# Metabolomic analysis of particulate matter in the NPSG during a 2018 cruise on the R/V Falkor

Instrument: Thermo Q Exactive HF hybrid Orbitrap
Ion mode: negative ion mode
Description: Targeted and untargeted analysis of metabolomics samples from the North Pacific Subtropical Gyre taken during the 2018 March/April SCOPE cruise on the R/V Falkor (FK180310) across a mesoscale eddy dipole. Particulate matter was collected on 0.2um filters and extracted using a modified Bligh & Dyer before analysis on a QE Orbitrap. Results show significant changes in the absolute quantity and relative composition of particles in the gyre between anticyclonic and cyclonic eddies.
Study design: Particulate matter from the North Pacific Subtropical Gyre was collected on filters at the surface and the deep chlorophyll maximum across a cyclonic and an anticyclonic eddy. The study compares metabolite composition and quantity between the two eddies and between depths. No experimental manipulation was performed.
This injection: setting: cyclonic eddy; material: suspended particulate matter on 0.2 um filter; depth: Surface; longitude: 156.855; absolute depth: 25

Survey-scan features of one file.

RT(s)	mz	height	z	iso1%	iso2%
1157	96.969	5.3e5	-	-	-
1157	60.958	1.6e5	-	-	-
1157	117.018	1.0e5	-	-	-
1157	60.977	1.4e5	-	-	-
1157	143.070	7.9e4	-	-	-
1158	184.937	1.7e5	-	-	-
1158	304.920	9.3e4	-	-	-
1158	162.959	7.7e4	-	-	-
1159	175.062	4.5e5	-	-	-
1159	95.024	4.4e5	-	-	-
1159	133.040	2.9e5	-	-	-
1159	172.976	2.6e5	-	-	-
1159	67.029	1.9e5	-	-	-
1159	96.056	1.5e5	-	-	-
1159	165.077	1.3e5	-	-	-
1159	219.088	9.5e4	-	-	-
1160	137.940	2.9e5	-	-	-
1160	127.039	1.5e5	-	-	-
1160	138.030	1.3e5	-	-	-
1160	184.062	1.2e5	-	-	-
1160	142.962	8.4e4	-	-	-
1160	186.933	8.2e4	-	-	-
1161	104.024	9.8e4	-	-	-
1161	128.034	9.3e4	-	-	-
1163	152.046	1.9e5	-	-	-
1163	133.059	9.9e4	-	-	-
1164	94.003	1.8e5	-	-	-
1164	61.009	1.6e5	-	-	-
1164	191.057	1.6e5	-	-	-
1164	151.050	1.6e5	-	-	-
1165	213.073	1.0e5	-	-	-
1166	61.027	2.9e5	-	-	-
1166	198.956	1.3e5	-	-	-
1168	289.129	1.1e5	-	-	-
1168	210.078	1.1e5	-	-	-
1169	110.035	4.5e5	-	-	-
1169	150.066	4.1e5	-	-	-
1169	138.066	3.3e5	-	-	-
1169	187.062	3.0e5	-	-	-
1169	147.067	3.0e5	-	-	-
1169	189.078	2.7e5	-	-	-
1169	113.035	1.8e5	-	-	-
1169	198.078	1.8e5	-	-	-
1169	89.013	1.6e5	-	-	-
1169	123.019	1.6e5	-	-	-
1169	200.094	9.3e4	-	-	-
1169	188.057	8.7e4	-	-	-
1169	94.963	8.5e4	-	-	-
1170	161.046	2.5e5	-	-	-
1171	61.017	5.1e5	-	-	-
1171	238.949	2.1e5	-	-	-
1173	125.899	1.1e5	-	-	-
1173	166.061	2.8e5	-	-	-
1173	152.046	2.0e5	-	-	-
1173	84.019	1.5e5	-	-	-
1173	120.019	1.5e5	-	-	-
1173	215.093	1.2e5	-	-	-
1174	101.034	1.5e5	-	-	-
1174	265.910	8.6e4	-	-	-
1176	96.959	4.3e5	-	-	-
1177	102.988	1.7e5	-	-	-
1177	249.970	1.1e5	-	-	-
1179	135.055	1.8e5	-	-	-
1179	157.015	1.2e5	-	-	-
1179	64.000	1.1e5	-	-	-
1179	179.057	9.2e4	-	-	-
1179	105.959	8.5e4	-	-	-
1180	127.050	1.7e5	-	-	-
1180	96.911	1.2e5	-	-	-
1180	183.067	1.1e5	-	-	-
1180	176.046	9.0e4	-	-	-
1180	171.102	6.9e4	-	-	-
1182	60.975	1.7e5	-	-	-
1182	188.057	1.6e5	-	-	-
1182	185.082	1.4e5	-	-	-
1182	200.057	1.2e5	-	-	-
1182	147.030	9.6e4	-	-	-
1183	158.008	1.2e5	-	-	-
1184	227.303	1.9e5	-	-	-
1184	193.073	1.2e5	-	-	-
1187	61.009	1.7e5	-	-	-
1187	60.979	1.3e5	-	-	-
1187	108.056	1.2e5	-	-	-
1188	339.904	1.1e5	-	-	-
1188	97.065	6.5e4	-	-	-
1190	61.017	4.3e5	-	-	-
1190	61.004	2.0e5	-	-	-
1190	280.906	1.4e5	-	-	-
1190	174.067	7.7e4	-	-	-
1192	61.027	2.6e5	-	-	-
1192	198.956	1.1e5	-	-	-
1192	239.923	1.0e5	-	-	-
1192	100.003	7.1e4	-	-	-
1193	69.008	1.9e5	-	-	-
1193	119.060	9.8e4	-	-	-
1193	213.073	9.5e4	-	-	-
1194	94.913	1.5e5	-	-	-
1194	188.939	1.3e5	-	-	-
1194	179.057	8.6e4	-	-	-
1195	139.050	1.3e5	-	-	-
1195	178.062	1.3e5	-	-	-
1195	85.028	1.2e5	-	-	-
1195	259.119	1.1e5	-	-	-
1196	304.921	1.2e5	-	-	-
1196	185.082	1.1e5	-	-	-
1196	114.985	8.4e4	-	-	-
1199	61.010	1.9e5	-	-	-
1199	89.023	1.4e5	-	-	-
1199	249.970	1.0e5	-	-	-
1199	289.897	9.2e4	-	-	-
1199	219.088	7.8e4	-	-	-
1200	61.027	2.7e5	-	-	-
1200	60.974	1.5e5	-	-	-
1200	105.959	1.1e5	-	-	-
1200	339.905	1.0e5	-	-	-
1201	60.869	5.3e5	-	-	-
1201	125.899	1.1e5	-	-	-
1201	117.019	1.0e5	-	-	-
1201	156.056	8.2e4	-	-	-
1201	97.065	7.8e4	-	-	-
1202	61.036	2.2e5	-	-	-
1202	248.922	1.6e5	-	-	-
1202	370.893	8.1e4	-	-	-
1204	191.057	1.8e5	-	-	-
1204	96.911	1.5e5	-	-	-
1204	280.906	1.1e5	-	-	-
1204	171.138	8.7e4	-	-	-
1206	108.056	1.6e5	-	-	-
1206	215.093	1.5e5	-	-	-
1206	142.040	1.0e5	-	-	-
1208	94.004	1.8e5	-	-	-
1208	177.041	1.3e5	-	-	-
1209	256.911	1.2e5	-	-	-
1210	162.066	4.8e5	-	-	-
1210	138.066	3.7e5	-	-	-
1210	75.008	3.2e5	-	-	-
1210	139.050	2.2e5	-	-	-
1210	84.008	2.1e5	-	-	-
1210	133.059	2.0e5	-	-	-
1210	127.050	1.8e5	-	-	-
1210	110.024	1.3e5	-	-	-
1210	165.077	1.3e5	-	-	-
1210	176.046	1.2e5	-	-	-
1210	164.082	1.1e5	-	-	-
1210	84.027	1.0e5	-	-	-
1210	119.060	1.0e5	-	-	-
1210	156.056	9.7e4	-	-	-
1211	60.870	4.6e5	-	-	-
1211	85.028	9.4e4	-	-	-
1212	96.959	2.9e5	-	-	-
1212	115.039	2.1e5	-	-	-
1212	95.979	9.3e4	-	-	-
1213	158.072	8.3e4	-	-	-
1214	157.051	4.1e5	-	-	-
1214	90.009	3.4e5	-	-	-
1214	89.013	1.6e5	-	-	-
1214	200.057	1.5e5	-	-	-
1216	134.071	1.8e5	-	-	-
1216	193.073	1.7e5	-	-	-
1216	84.019	1.6e5	-	-	-
1217	61.004	1.7e5	-	-	-
1217	100.039	1.5e5	-	-	-
1217	188.954	8.5e4	-	-	-
1218	94.913	1.2e5	-	-	-
1218	125.899	7.8e4	-	-	-
1219	158.008	9.9e4	-	-	-
1219	105.959	8.9e4	-	-	-
1220	203.057	1.3e5	-	-	-
1220	129.091	9.4e4	-	-	-
1221	87.019	1.4e5	-	-	-
1221	259.920	1.4e5	-	-	-
1222	157.051	5.3e5	-	-	-
1222	159.067	4.1e5	-	-	-
1222	144.056	2.8e5	-	-	-
1222	152.046	2.5e5	-	-	-
1222	116.024	2.0e5	-	-	-
1222	121.028	1.9e5	-	-	-
1222	228.089	1.3e5	-	-	-
1223	133.051	4.3e5	-	-	-
1223	187.062	3.2e5	-	-	-
1223	202.073	2.8e5	-	-	-
1223	398.870	2.2e5	-	-	-
1223	173.082	1.8e5	-	-	-
1223	101.034	1.7e5	-	-	-
1223	165.077	1.1e5	-	-	-
1224	60.869	4.1e5	-	-	-
1224	61.027	3.0e5	-	-	-
1224	104.024	1.3e5	-	-	-
1224	129.029	8.2e4	-	-	-
1224	168.041	8.2e4	-	-	-
1225	142.962	2.1e5	-	-	-
1225	292.906	2.0e5	-	-	-
1225	112.039	1.5e5	-	-	-
1225	345.888	1.3e5	-	-	-
1225	451.852	1.2e5	-	-	-
1225	183.067	1.2e5	-	-	-
1225	484.839	1.2e5	-	-	-
1225	277.129	1.1e5	-	-	-
1226	110.035	5.4e5	-	-	-
1226	175.062	4.8e5	-	-	-
